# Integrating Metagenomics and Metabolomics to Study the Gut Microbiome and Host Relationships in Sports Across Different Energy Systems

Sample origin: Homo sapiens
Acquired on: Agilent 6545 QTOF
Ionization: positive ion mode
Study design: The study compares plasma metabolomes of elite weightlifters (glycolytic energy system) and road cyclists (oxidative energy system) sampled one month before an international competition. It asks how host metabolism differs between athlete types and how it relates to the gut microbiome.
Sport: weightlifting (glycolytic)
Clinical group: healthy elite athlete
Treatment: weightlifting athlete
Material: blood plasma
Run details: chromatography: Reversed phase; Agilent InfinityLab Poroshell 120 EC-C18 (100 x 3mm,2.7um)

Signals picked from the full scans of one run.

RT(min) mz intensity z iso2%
14.34 885.500 1.9e3 - -
14.34 730.585 1.6e3 - -
14.34 777.525 1.3e3 - -
14.34 823.639 1.2e3 - -
14.36 100.957 6.9e3 - -
14.36 450.319 3.3e3 - -
14.36 820.585 3.1e3 - -
14.36 728.586 2.3e3 - -
14.36 230.248 1.6e3 - -
14.36 904.531 1.4e3 - -
14.36 627.535 1.3e3 - -
14.37 77.941 5.2e3 - -
14.37 482.406 4.0e3 1 -
14.37 568.429 3.4e3 1 -
14.37 562.423 2.6e3 - -
14.37 910.512 2.3e3 - -
14.37 428.337 2.3e3 - -
14.37 431.393 1.4e3 - -
14.37 407.335 1.4e3 - -
14.37 283.175 1.4e3 - -
14.37 866.532 1.4e3 - -
14.39 835.663 2.2e3 - -
14.39 524.452 1.8e3 - -
14.39 800.584 1.4e3 - -
14.39 611.364 1.4e3 - -
14.39 794.515 1.3e3 - -
14.41 788.666 3.9e3 1 -
14.41 337.201 3.7e3 - -
14.41 147.081 2.9e3 - -
14.41 587.513 2.5e3 - -
14.41 438.380 2.5e3 - -
14.41 505.350 1.8e3 - -
14.41 115.964 1.6e3 - -
14.41 821.618 1.5e3 - -
14.41 764.589 1.5e3 - -
14.41 774.562 1.5e3 - -
14.41 776.569 1.4e3 - -
14.41 549.410 1.4e3 - -
14.41 864.514 1.3e3 - -
14.42 431.352 3.2e3 - -
14.42 797.589 3.0e3 - -
14.42 195.123 2.7e3 - -
14.42 628.376 2.3e3 - -
14.42 118.967 1.9e3 - -
14.42 702.539 1.5e3 - -
14.42 891.536 1.5e3 - -
14.42 702.562 1.4e3 - -
14.42 740.558 1.4e3 - -
14.42 577.406 1.3e3 - -
14.42 934.519 1.3e3 - -
14.42 719.538 1.3e3 - -
14.42 718.594 1.2e3 - -
14.42 897.456 1.2e3 - -
14.44 489.356 7.2e3 - -
14.44 467.374 6.0e3 - -
14.44 449.363 4.6e3 - -
14.44 798.597 2.5e3 1 -
14.44 296.128 2.5e3 - -
14.44 84.946 2.1e3 - -
14.44 121.039 1.8e3 - -
14.44 921.458 1.7e3 - -
14.44 75.955 1.6e3 - -
14.44 437.194 1.6e3 - -
14.44 878.481 1.6e3 - -
14.44 503.376 1.5e3 - -
14.46 420.215 6.2e3 - -
14.46 547.521 5.1e3 1 -
14.46 121.029 3.2e3 - -
14.46 513.356 2.0e3 - -
14.46 512.416 1.7e3 - -
14.46 338.377 1.5e3 - -
14.46 105.034 1.4e3 - -
14.46 86.941 1.3e3 - -
14.46 165.054 1.3e3 - -
14.47 355.070 4.8e3 - -
14.47 57.935 4.7e3 - -
14.47 102.955 2.0e3 - -
14.47 57.070 1.9e3 - -
14.47 436.188 1.7e3 - -
14.47 872.548 1.5e3 - -
14.47 829.555 1.2e3 - -
14.49 820.586 3.5e3 - -
14.49 587.425 2.1e3 - -
14.49 502.330 1.5e3 - -
14.49 721.592 1.4e3 - -
14.49 865.527 1.3e3 - -
14.51 716.518 7.5e3 1 -
14.51 478.330 4.1e3 - -
14.51 525.357 3.4e3 - -
14.51 716.556 2.0e3 - -
14.51 863.508 1.4e3 - -
14.51 900.494 1.3e3 - -
14.52 281.248 8.2e3 - -
14.52 565.411 3.3e3 - -
14.52 135.117 2.8e3 - -
14.52 299.259 2.3e3 - -
14.52 93.956 2.2e3 - -
14.54 533.382 5.5e3 1 -
14.54 854.463 2.6e3 - -
14.54 798.560 2.5e3 - -
